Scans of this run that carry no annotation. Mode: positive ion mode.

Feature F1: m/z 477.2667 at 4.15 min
91.053 3
182.074 3
187.115 4
201.050 4
203.030 3
211.060 4
229.078 4
237.077 4
247.085 9
247.125 3
259.079 5
273.093 3
289.158 4
293.210 3
333.172 7
334.172 4
347.204 5
351.183 14
352.191 7
353.196 3
369.195 10
387.204 7
388.202 4
393.177 4
405.245 100
406.248 14
419.258 4
433.156 5
434.160 4
435.162 4
451.172 5
452.168 5
467.175 5
474.234 3
475.253 3
477.266 93

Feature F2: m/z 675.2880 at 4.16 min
86.096 5
91.055 5
116.070 8
142.027 4
156.103 4
157.133 4
177.053 11
248.134 4
255.157 4
256.103 4
295.205 4
301.109 6
333.075 5
343.178 5
344.161 4
353.091 6
365.121 4
369.062 6
374.106 4
376.208 4
377.138 5
378.185 4
381.090 4
417.122 5
454.276 4
463.172 7
476.178 5
490.206 9
491.210 7
492.213 5
497.298 5
522.711 4
560.512 5
582.227 4
673.268 5
675.288 100

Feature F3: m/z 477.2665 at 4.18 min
121.096 4
137.061 4
159.080 5
175.108 5
177.020 6
195.028 6
208.101 6
210.108 5
239.130 5
247.085 6
254.113 4
255.091 6
271.121 5
273.108 6
285.184 4
287.117 6
288.112 5
290.164 5
293.114 4
297.075 4
333.172 10
334.175 7
337.120 5
351.184 21
352.191 7
369.195 12
370.195 8
391.116 6
405.246 91
406.248 27
407.252 8
419.260 10
434.163 5
452.167 4
475.269 5
477.266 100

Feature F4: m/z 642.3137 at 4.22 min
94.023 1
95.023 1
108.043 1
137.061 1
150.094 1
151.112 1
152.091 1
152.125 1
173.002 1
177.090 1
180.097 1
206.114 1
207.030 1
209.086 1
221.023 1
225.115 1
242.101 1
245.147 1
257.120 1
299.139 1
329.652 1
356.194 1
371.082 1
381.164 1
391.011 1
477.230 1
478.240 1
479.230 1
516.484 1
563.396 1
622.020 1
623.040 1
627.283 1
640.254 1
640.304 1
642.315 100

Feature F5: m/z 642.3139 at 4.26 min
81.046 3
142.941 4
159.119 3
160.084 3
196.097 3
199.082 5
203.062 4
207.116 3
211.115 3
212.072 3
229.079 5
272.176 3
277.061 3
287.134 3
288.058 4
305.033 3
332.113 3
337.070 4
339.105 4
344.147 4
347.667 3
396.961 3
408.065 3
465.158 3
468.548 3
479.231 3
483.252 3
512.138 3
519.269 3
537.812 3
547.386 3
564.222 3
619.253 3
639.371 3
640.412 4
642.313 100

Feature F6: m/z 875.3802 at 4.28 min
91.053 1
104.052 1
112.048 1
121.105 1
137.057 1
146.035 1
147.042 1
159.030 1
174.042 1
191.062 2
211.134 1
215.133 1
217.098 1
259.087 1
267.166 2
288.119 1
299.132 1
315.185 1
383.247 1
399.170 1
413.152 1
421.124 1
447.271 3
474.157 1
537.254 1
548.980 1
569.850 1
577.292 1
581.234 1
582.169 1
662.886 2
689.314 2
804.691 1
873.202 1
873.361 9
875.380 100

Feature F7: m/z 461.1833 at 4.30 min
137.059 21
138.059 10
153.036 10
161.063 11
183.027 11
240.082 10
250.145 19
258.116 9
265.083 18
283.084 10
286.176 14
298.085 16
304.186 20
305.122 10
311.104 13
323.086 19
323.130 12
328.097 15
333.117 11
336.102 13
343.215 9
350.131 15
355.131 11
364.137 13
372.145 24
373.154 12
373.651 15
374.140 10
381.185 10
384.151 10
385.060 10
393.153 14
438.681 12
459.278 28
461.180 100

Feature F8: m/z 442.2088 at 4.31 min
86.096 13
107.085 8
110.027 8
119.061 8
121.069 8
125.060 9
137.059 100
138.063 11
151.079 10
160.123 10
177.054 16
179.071 16
201.055 27
223.147 9
235.077 9
250.142 58
251.115 10
251.147 11
253.192 9
256.063 24
265.086 12
267.169 24
272.121 10
275.109 8
280.074 9
291.067 19
298.074 8
298.106 21
323.090 88
324.094 27
378.095 8
401.230 8
422.161 15
422.253 12
439.184 16
439.312 8

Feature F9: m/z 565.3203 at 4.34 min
96.041 8
137.060 16
145.025 11
166.094 8
177.055 20
178.057 11
219.067 9
224.072 8
250.137 16
251.123 14
259.104 11
259.167 9
262.101 8
265.157 8
267.166 8
272.202 12
285.105 10
301.104 12
311.173 9
321.103 11
340.121 10
353.101 9
367.175 10
392.652 9
393.221 9
429.223 9
452.268 10
470.289 42
471.291 14
474.114 8
481.222 9
493.297 55
494.302 19
562.320 13
563.353 31
565.321 100

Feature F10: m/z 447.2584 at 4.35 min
109.065 3
134.029 3
136.063 4
145.029 4
157.102 3
161.103 3
161.132 5
177.055 3
185.130 3
253.193 3
317.196 5
339.084 3
349.142 4
358.157 3
375.235 100
376.237 21
377.246 5
384.088 3
445.272 5
447.257 93

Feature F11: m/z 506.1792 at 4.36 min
95.084 20
103.055 13
121.063 17
121.100 15
137.005 13
137.057 25
144.078 14
155.089 20
156.073 14
159.115 15
165.019 15
177.018 100
195.028 37
203.031 13
203.144 14
215.140 15
215.178 15
229.153 18
247.165 13
253.046 36
254.057 14
262.188 13
271.059 77
279.178 14
285.072 16
289.072 31
297.074 60
298.079 14
327.223 19
355.075 16
365.164 16
366.078 15
391.117 61
392.120 16
445.266 14
491.240 13

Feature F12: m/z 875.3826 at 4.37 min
127.115 11
175.037 18
177.049 16
177.076 12
183.065 18
213.127 14
226.118 11
228.047 11
253.189 11
259.113 12
293.147 15
312.227 11
358.108 11
370.182 13
379.655 11
387.191 12
405.254 11
439.180 14
443.126 11
451.530 11
479.122 11
495.247 11
529.701 11
545.171 14
585.123 12
608.118 11
610.739 11
642.717 11
673.776 13
708.247 13
716.631 14
860.356 11
872.348 13
872.388 15
873.360 50
875.380 100

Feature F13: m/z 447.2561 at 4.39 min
107.049 4
110.070 3
136.062 5
151.042 3
177.054 5
211.063 3
242.155 3
257.193 3
317.189 3
351.181 4
375.235 100
376.240 21
376.283 3
377.238 4
445.259 8
447.254 65

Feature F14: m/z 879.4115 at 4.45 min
115.084 8
137.056 5
145.028 5
167.074 8
177.055 61
178.059 9
191.075 4
203.085 4
248.127 6
265.155 5
323.091 19
324.094 5
325.099 4
341.115 4
352.133 4
380.094 4
411.193 9
412.195 8
419.170 4
422.163 4
439.186 26
440.188 6
467.128 4
527.255 4
535.087 4
567.217 5
587.236 6
597.218 4
613.259 6
615.232 18
616.234 9
617.244 6
643.260 5
876.407 5
877.274 4
879.412 100

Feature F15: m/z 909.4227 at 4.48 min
84.079 1
115.086 1
200.130 1
260.109 1
273.201 1
335.219 1
346.131 1
353.254 1
377.123 1
395.128 1
417.195 1
421.216 2
462.265 1
469.361 1
473.163 1
477.202 1
483.248 1
554.249 1
554.415 1
555.216 2
575.322 1
607.656 1
643.262 5
644.278 2
657.850 1
672.755 1
677.233 1
683.227 1
691.754 1
803.750 1
870.967 1
893.350 2
906.380 2
907.306 1
907.379 1
909.425 100

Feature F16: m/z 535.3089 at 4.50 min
121.102 2
130.083 3
138.054 2
142.087 4
142.940 3
148.004 5
151.046 2
162.055 3
173.133 3
185.130 2
201.095 3
206.121 4
231.174 3
299.142 3
327.195 3
377.248 3
405.253 2
429.230 3
430.266 3
447.236 6
457.226 2
462.262 3
463.287 58
464.291 19
465.256 5
466.259 3
477.312 2
484.251 4
502.260 3
503.263 3
532.208 3
532.329 3
532.368 3
533.225 3
533.344 15
535.308 100

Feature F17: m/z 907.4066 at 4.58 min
101.087 3
127.036 2
129.102 3
150.070 3
229.153 3
289.155 6
297.686 2
301.081 3
371.254 5
391.186 4
406.388 3
427.293 2
429.255 3
442.022 3
448.250 3
451.302 3
469.098 3
471.093 3
501.256 3
503.299 3
522.152 3
571.774 3
583.227 3
588.774 2
607.196 3
629.441 2
639.229 3
641.245 13
642.247 6
681.061 2
698.378 2
713.458 3
728.857 2
891.934 2
905.391 23
907.409 100

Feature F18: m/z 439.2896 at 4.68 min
103.076 25
122.108 16
131.069 49
132.076 27
137.059 100
138.065 17
139.112 16
144.044 19
145.027 23
149.056 29
155.091 17
170.100 23
177.053 62
201.051 16
203.102 16
204.087 24
204.175 19
223.115 16
234.161 17
239.121 16
247.115 19
250.139 19
263.076 17
263.206 17
265.128 20
266.093 20
308.070 49
325.108 56
333.167 18
335.102 17
335.202 17
344.320 16
351.087 49
357.209 20
371.211 18
373.245 19

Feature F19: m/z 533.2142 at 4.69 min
86.096 3
94.068 4
109.099 4
133.103 3
142.939 100
143.935 8
169.130 6
213.166 3
217.083 3
227.143 3
228.160 5
241.200 4
245.087 3
253.154 3
255.172 4
258.132 3
261.114 3
313.131 3
341.245 11
342.248 4
353.196 4
355.263 7
369.234 4
395.003 3
397.232 3
400.176 4
411.264 6
413.266 15
414.277 6
415.242 5
415.315 7
417.231 5
448.378 4
530.358 3
531.333 14
533.214 21

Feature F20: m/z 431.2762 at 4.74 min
96.085 9
105.067 10
109.098 10
119.084 10
120.083 11
121.099 9
131.091 10
133.098 18
137.096 12
143.083 11
145.100 25
146.029 15
149.131 17
159.113 18
162.141 9
177.055 12
179.162 9
181.115 12
187.160 10
198.139 12
199.146 24
201.168 12
213.162 14
245.187 10
254.201 17
255.202 17
279.195 10
305.210 11
333.171 9
333.236 10
353.217 9
355.260 18
413.307 50
414.310 14
429.256 39
431.275 100

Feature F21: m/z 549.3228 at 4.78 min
84.963 3
104.063 2
107.051 4
113.097 2
115.075 2
125.098 3
133.030 3
134.056 2
137.058 3
142.944 2
165.095 2
176.944 3
177.052 4
190.089 3
207.136 3
209.128 3
263.138 3
293.178 2
297.134 2
313.229 2
317.120 2
355.264 6
411.290 3
429.294 3
430.246 4
477.304 44
478.308 20
479.315 4
481.240 3
491.323 6
529.312 5
531.318 3
532.301 3
546.312 4
547.353 16
549.324 100

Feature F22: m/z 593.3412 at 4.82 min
110.070 5
161.129 4
167.110 3
173.131 3
179.031 3
189.163 4
215.177 4
299.146 4
301.107 7
338.265 4
343.161 10
344.174 12
345.177 3
355.265 12
367.183 4
369.194 5
371.211 5
373.271 5
385.224 4
387.202 6
389.223 5
422.172 3
431.277 9
432.278 4
447.236 8
465.250 8
466.233 10
468.249 5
469.252 3
470.257 3
521.330 29
522.332 8
523.332 4
531.359 3
591.313 7
593.345 100

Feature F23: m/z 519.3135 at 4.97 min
197.108 4
197.130 4
200.145 3
215.117 3
227.155 4
447.293 86
448.296 20
449.299 4
517.346 4
519.314 100

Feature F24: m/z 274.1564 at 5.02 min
95.085 28
105.068 41
107.082 30
117.067 31
119.084 48
121.100 34
128.031 25
133.100 35
144.094 35
145.101 43
147.115 28
157.068 43
157.100 30
158.107 28
159.120 27
161.131 41
162.043 24
163.110 26
169.108 32
178.086 36
179.045 30
188.112 35
195.052 35
195.119 29
197.051 35
200.111 30
203.096 25
206.115 44
207.129 38
215.118 93
218.125 34
224.125 100
225.086 31
231.044 24
250.083 24
253.193 31

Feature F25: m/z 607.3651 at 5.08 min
95.093 3
120.044 3
131.088 3
151.089 3
157.098 3
183.068 4
205.044 3
252.036 3
257.107 3
276.119 3
277.223 4
279.233 3
295.088 3
334.059 3
349.156 3
355.267 3
360.883 3
365.079 3
367.247 3
385.228 3
409.182 3
413.264 3
427.778 3
428.798 3
431.268 5
502.824 3
510.192 3
523.697 3
535.346 43
536.346 16
537.350 3
546.826 4
604.194 3
605.283 3
605.352 3
607.367 100

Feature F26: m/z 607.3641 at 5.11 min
105.071 4
111.005 4
114.126 4
152.051 4
188.099 4
236.133 3
277.092 4
295.116 4
301.210 4
304.089 4
323.194 4
355.259 4
382.278 4
391.207 4
412.066 4
413.264 4
414.262 7
445.166 4
466.247 4
469.267 6
470.273 5
483.265 4
487.273 16
487.373 5
488.277 6
512.224 5
521.198 4
535.346 25
536.354 11
549.357 4
563.273 4
567.233 11
579.309 4
585.241 5
605.363 4
607.365 100

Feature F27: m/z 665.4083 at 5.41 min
122.073 4
151.112 4
159.095 4
171.118 6
177.055 3
177.945 3
186.130 3
231.137 3
247.202 3
291.174 4
301.150 3
301.212 3
321.042 3
327.140 4
335.209 3
355.263 5
374.202 4
420.225 4
430.182 3
449.260 5
453.259 5
465.249 4
468.258 4
472.287 4
547.309 4
549.385 3
569.236 3
570.242 3
593.387 19
593.744 3
594.387 6
595.395 3
622.023 4
635.265 4
653.141 4
665.406 100

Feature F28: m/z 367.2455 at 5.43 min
105.069 5
106.070 6
109.063 9
117.072 5
123.114 5
139.112 4
149.095 5
155.079 6
162.103 7
170.034 5
178.136 5
181.056 8
183.121 8
184.110 5
197.009 5
212.011 5
222.109 6
224.134 4
225.082 5
229.117 5
236.118 5
240.106 5
240.136 5
243.090 5
249.114 6
253.113 6
259.084 5
259.216 4
313.198 5
327.220 5
334.312 9
336.935 5
345.188 6
365.142 5
365.188 6
367.245 100

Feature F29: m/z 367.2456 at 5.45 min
81.071 7
84.081 9
98.971 7
119.083 10
129.077 8
130.061 11
147.046 6
148.039 6
164.058 7
184.118 9
187.073 8
190.158 6
193.116 8
202.089 6
205.036 7
215.070 6
217.954 7
228.176 7
237.081 6
238.003 7
239.098 9
242.050 8
243.206 6
251.131 7
267.097 6
287.115 8
295.191 6
299.181 7
305.884 8
307.148 6
313.247 7
314.092 7
316.980 7
327.195 8
355.180 7
367.244 100

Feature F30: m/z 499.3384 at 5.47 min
91.055 4
107.049 7
121.100 5
123.128 3
148.087 4
149.151 3
163.074 4
177.018 5
179.034 3
189.101 3
207.107 7
209.115 8
211.146 4
265.118 4
273.158 3
280.028 3
294.199 3
320.014 3
332.147 4
333.150 4
351.246 4
353.200 5
355.217 5
359.038 4
360.358 3
372.286 4
427.194 3
432.253 4
433.446 3
447.252 3
447.312 4
453.254 4
481.319 3
488.120 4
497.323 13
499.338 100

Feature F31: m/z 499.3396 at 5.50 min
100.026 11
107.049 11
123.048 8
132.105 8
149.135 13
165.020 10
177.016 18
179.038 12
180.038 12
195.026 14
215.176 10
255.069 13
264.013 14
269.190 13
271.063 19
283.116 10
295.056 10
301.067 18
301.123 10
313.214 10
314.079 9
323.162 11
345.163 10
357.277 8
397.260 8
407.113 17
413.237 11
429.255 10
440.181 10
441.195 9
456.155 15
458.190 9
462.292 10
479.285 13
497.326 42
499.336 100

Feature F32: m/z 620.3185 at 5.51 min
125.991 9
204.971 6
212.919 7
230.043 60
231.046 11
268.984 7
287.948 8
289.942 13
290.933 7
291.938 8
329.964 7
331.954 13
333.953 7
336.956 7
351.961 11
371.967 7
391.970 9
393.971 25
395.965 8
411.981 10
413.260 8
413.978 18
415.974 18
416.958 10
455.986 25
457.987 13
475.989 16
477.988 47
483.283 8
495.997 6
540.007 100
541.001 10
558.016 31
559.017 12
618.304 8
620.319 31

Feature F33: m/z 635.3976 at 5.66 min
246.036 1
371.205 1
563.376 26
564.379 9
565.381 1
635.398 100

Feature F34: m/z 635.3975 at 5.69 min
245.172 1
246.043 1
345.181 1
358.281 1
497.324 1
563.376 30
564.377 9
565.380 3
633.410 1
635.398 100

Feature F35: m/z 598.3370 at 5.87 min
121.100 4
133.100 3
145.101 4
146.060 51
147.063 6
147.116 4
159.118 4
162.055 100
163.059 16
190.050 43
191.053 6
208.061 62
209.064 12
245.151 8
247.168 4
259.169 3
309.265 3
337.247 5
338.256 3
355.263 49
356.264 19
357.267 4

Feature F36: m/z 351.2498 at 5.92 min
100.110 22
119.088 21
127.041 14
133.100 12
137.127 14
145.097 20
147.113 18
151.073 18
159.119 16
161.204 12
171.026 13
181.052 12
202.019 36
205.084 12
207.125 12
213.163 22
220.028 16
222.042 19
229.123 12
230.013 16
230.144 19
238.039 16
241.102 12
248.023 100
251.005 12
254.865 13
254.920 15
255.163 15
256.174 12
262.912 12
266.034 68
277.108 14
284.046 18
297.988 12
335.179 13
351.250 63

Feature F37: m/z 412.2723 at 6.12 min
93.069 45
95.089 71
103.057 32
105.071 33
107.086 76
109.101 77
119.085 100
133.102 98
135.116 70
145.103 42
147.116 68
149.137 44
156.093 57
157.102 42
160.123 35
161.131 60
163.150 63
165.128 34
171.121 49
174.136 43
175.146 49
187.149 43
197.133 37
199.148 45
201.163 41
211.151 49
227.182 35
254.201 37
261.184 50
263.204 42
355.161 33
356.266 38
357.278 97
358.280 62
395.302 44
397.304 49

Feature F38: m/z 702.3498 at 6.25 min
171.116 11
179.050 9
221.139 9
235.105 9
249.183 11
251.784 9
262.117 10
281.109 9
283.843 9
311.143 10
312.171 10
352.865 9
357.285 17
375.261 9
383.839 9
431.090 9
438.044 9
444.785 9
446.879 11
449.257 13
464.175 15
480.144 9
483.156 10
487.795 10
498.169 10
539.109 11
539.324 17
567.201 13
567.945 10
582.707 9
614.351 9
644.012 15
645.013 9
682.775 9
700.406 10
702.351 100

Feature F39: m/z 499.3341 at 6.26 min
81.066 8
83.092 10
109.105 8
133.099 8
147.120 8
163.152 8
163.964 8
164.918 9
189.096 9
190.117 10
205.153 8
216.185 10
231.213 9
242.082 9
243.208 8
259.129 9
273.059 8
275.194 14
291.025 9
308.250 8
313.210 10
331.904 8
360.018 9
377.239 8
379.240 10
384.856 10
397.699 8
402.255 8
406.857 9
432.241 10
461.284 18
461.789 12
481.295 8
497.313 41
497.803 31
499.335 100

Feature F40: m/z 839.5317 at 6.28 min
98.093 8
161.128 8
203.145 9
242.156 7
243.128 11
299.084 7
307.190 8
333.264 7
335.216 8
357.281 12
359.287 8
395.292 8
409.271 8
415.282 15
431.924 7
433.868 8
442.353 8
445.242 8
448.200 9
465.249 7
468.276 8
510.226 7
550.314 8
581.029 9
590.962 8
608.021 11
633.353 8
644.004 9
677.425 8
684.163 7
691.085 7
701.193 9
710.668 11
717.297 7
837.203 7
839.538 100

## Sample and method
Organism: Mus musculus
Instrument: maXis
Material: feces
Time: d2 before treamtent
Method: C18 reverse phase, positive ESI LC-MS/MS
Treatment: 6SL in drinking water
Treatment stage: Pre-treatment
Keywords: Metabolomics
